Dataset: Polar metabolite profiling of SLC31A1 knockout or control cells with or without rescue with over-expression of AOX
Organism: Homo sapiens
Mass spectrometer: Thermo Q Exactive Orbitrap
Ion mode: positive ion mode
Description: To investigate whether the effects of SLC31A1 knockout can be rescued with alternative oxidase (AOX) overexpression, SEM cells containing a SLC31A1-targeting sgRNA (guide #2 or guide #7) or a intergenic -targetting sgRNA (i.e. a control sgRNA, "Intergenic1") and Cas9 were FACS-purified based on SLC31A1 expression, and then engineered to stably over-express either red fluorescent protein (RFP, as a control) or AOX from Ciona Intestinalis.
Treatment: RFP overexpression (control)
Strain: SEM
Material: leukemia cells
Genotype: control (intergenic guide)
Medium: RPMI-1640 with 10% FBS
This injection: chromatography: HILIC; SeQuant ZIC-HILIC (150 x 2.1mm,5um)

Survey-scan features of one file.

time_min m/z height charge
9.83 224.077 7.7e4 -
9.83 174.076 7.4e4 -
9.83 161.165 6.8e4 -
9.83 216.087 6.0e4 -
9.83 107.008 5.5e4 -
9.83 95.006 4.8e4 -
9.83 177.066 4.6e4 -
9.83 159.157 4.2e4 -
9.83 84.064 4.1e4 -
9.85 325.042 2.4e5 -
9.85 506.013 1.9e5 -
9.85 213.087 1.5e5 -
9.85 86.096 1.4e5 -
9.85 489.114 1.3e5 -
9.85 97.028 1.2e5 -
9.85 166.127 1.1e5 -
9.85 488.002 1.1e5 -
9.85 509.042 8.6e4 -
9.85 124.039 7.3e4 -
9.85 593.099 7.2e4 -
9.85 138.091 6.0e4 -
9.85 965.094 5.5e4 -
9.85 653.056 5.3e4 -
9.85 428.267 5.3e4 -
9.85 329.086 5.3e4 -
9.85 264.091 5.0e4 -
9.85 512.161 4.7e4 -
9.88 348.068 3.6e5 -
9.88 276.118 1.5e5 -
9.88 205.082 1.4e5 -
9.88 72.044 1.3e5 -
9.88 253.104 1.1e5 -
9.88 642.029 9.8e4 -
9.88 352.123 8.6e4 -
9.88 184.045 6.7e4 -
9.88 97.027 6.5e4 -
9.88 170.118 4.8e4 -
9.90 347.096 2.3e5 -
9.90 296.097 1.9e5 -
9.90 405.008 1.4e5 -
9.90 167.068 1.3e5 -
9.90 212.043 9.3e4 -
9.90 182.045 8.6e4 -
9.90 134.118 7.4e4 -
9.90 755.132 7.3e4 -
9.90 351.102 5.6e4 -
9.93 277.150 1.6e5 -
9.93 791.148 1.2e5 -
9.93 422.035 1.2e5 -
9.93 146.980 1.0e5 -
9.93 422.140 1.0e5 -
9.93 773.144 9.6e4 -
9.93 127.050 5.7e4 -
9.93 296.063 5.7e4 -
9.93 402.113 5.6e4 -
9.93 110.060 4.4e4 -
9.95 233.065 3.4e5 -
9.95 630.066 2.7e5 -
9.95 266.087 2.7e5 -
9.95 184.142 2.5e5 -
9.95 184.009 2.3e5 -
9.95 166.077 1.9e5 -
9.95 392.118 1.6e5 -
9.95 451.119 1.5e5 -
9.95 380.117 1.1e5 -
9.95 166.129 1.0e5 -
9.95 260.053 9.4e4 -
9.95 351.091 9.1e4 -
9.95 490.139 6.9e4 -
9.95 144.138 6.8e4 -
9.95 293.116 6.5e4 -
9.95 407.117 5.3e4 -
9.95 127.039 4.6e4 -
9.98 278.087 4.1e5 -
9.98 260.076 3.1e5 -
9.98 215.055 2.3e5 -
9.98 615.150 1.9e5 -
9.98 144.066 1.7e5 -
9.98 359.108 1.0e5 -
9.98 202.071 7.5e4 -
9.98 178.071 6.8e4 -
9.98 149.071 6.6e4 -
9.98 278.123 6.5e4 -
9.98 371.059 5.9e4 -
9.98 422.128 5.7e4 -
9.98 433.108 5.5e4 -
9.98 159.186 5.4e4 -
9.98 431.092 5.4e4 -
9.98 425.128 5.3e4 -
9.98 383.117 4.8e4 -
9.98 262.092 4.8e4 -
9.98 170.045 4.6e4 -
9.98 290.087 4.5e4 -
9.98 302.107 4.2e4 -
10.00 338.118 2.5e5 -
10.00 273.119 1.7e5 -
10.00 323.108 1.1e5 -
10.00 255.064 9.6e4 -
10.00 259.092 8.2e4 -
10.00 324.058 6.7e4 -
